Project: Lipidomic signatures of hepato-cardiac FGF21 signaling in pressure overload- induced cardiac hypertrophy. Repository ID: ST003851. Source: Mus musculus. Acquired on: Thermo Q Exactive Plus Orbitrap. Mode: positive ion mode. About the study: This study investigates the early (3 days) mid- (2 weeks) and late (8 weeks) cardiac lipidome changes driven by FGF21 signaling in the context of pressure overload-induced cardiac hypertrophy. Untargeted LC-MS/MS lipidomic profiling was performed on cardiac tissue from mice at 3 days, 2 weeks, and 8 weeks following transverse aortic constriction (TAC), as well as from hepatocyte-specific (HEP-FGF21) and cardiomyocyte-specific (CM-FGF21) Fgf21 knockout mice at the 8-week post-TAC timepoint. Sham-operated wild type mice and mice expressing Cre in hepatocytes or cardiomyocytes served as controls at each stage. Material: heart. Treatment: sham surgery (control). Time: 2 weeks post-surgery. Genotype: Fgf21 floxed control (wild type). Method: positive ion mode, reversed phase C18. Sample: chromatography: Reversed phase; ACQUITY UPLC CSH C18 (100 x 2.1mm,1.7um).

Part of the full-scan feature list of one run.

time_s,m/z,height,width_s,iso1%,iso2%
176,334.1855,7.2e4,20,-,-
178,783.6637,6.0e5,7,44,-
178,782.6671,1.4e5,6,-,-
178,846.5656,9.3e4,13,63,-
178,380.2094,7.1e4,4,-,-
180,571.4298,1.1e5,4,-,-
181,336.3256,1.1e5,8,-,-
183,478.3891,1.7e6,4,30,4
183,450.3577,1.3e6,4,29,-
183,492.4048,1.2e6,4,32,-
183,413.2661,5.4e5,4,29,-
183,464.3736,3.6e5,4,31,-
183,549.4166,1.0e5,4,-,-
183,435.3217,9.2e4,3,-,-
183,506.3841,7.5e4,3,-,-
185,539.4423,1.4e5,3,-,-
185,527.4035,1.1e5,3,-,-
186,394.3678,3.5e5,4,27,-
188,371.3151,4.2e5,5,22,-
188,416.3731,2.9e5,5,26,-
188,538.4230,2.0e5,8,25,-
188,430.3888,1.7e5,5,20,-
188,505.3893,8.7e4,3,-,-
188,470.4193,1.1e5,9,35,-
189,494.3598,4.4e5,5,25,-
189,483.4147,1.0e5,3,-,-
189,516.3419,7.6e4,3,-,-
190,195.1226,1.6e5,11,-,-
190,489.8702,8.3e4,4,-,-
190,483.3761,7.6e4,3,-,-
190,490.3726,8.6e4,4,-,-
191,239.2246,1.2e5,47,-,-
192,667.4600,1.6e5,5,81,-
192,800.6455,1.3e5,4,-,-
193,479.3726,3.1e5,5,31,-
193,566.4779,1.6e5,5,-,-
194,638.3375,1.5e6,4,32,-
194,679.3640,1.2e6,4,34,-
194,694.3998,6.0e5,4,43,-
194,665.3483,5.7e5,4,-,-
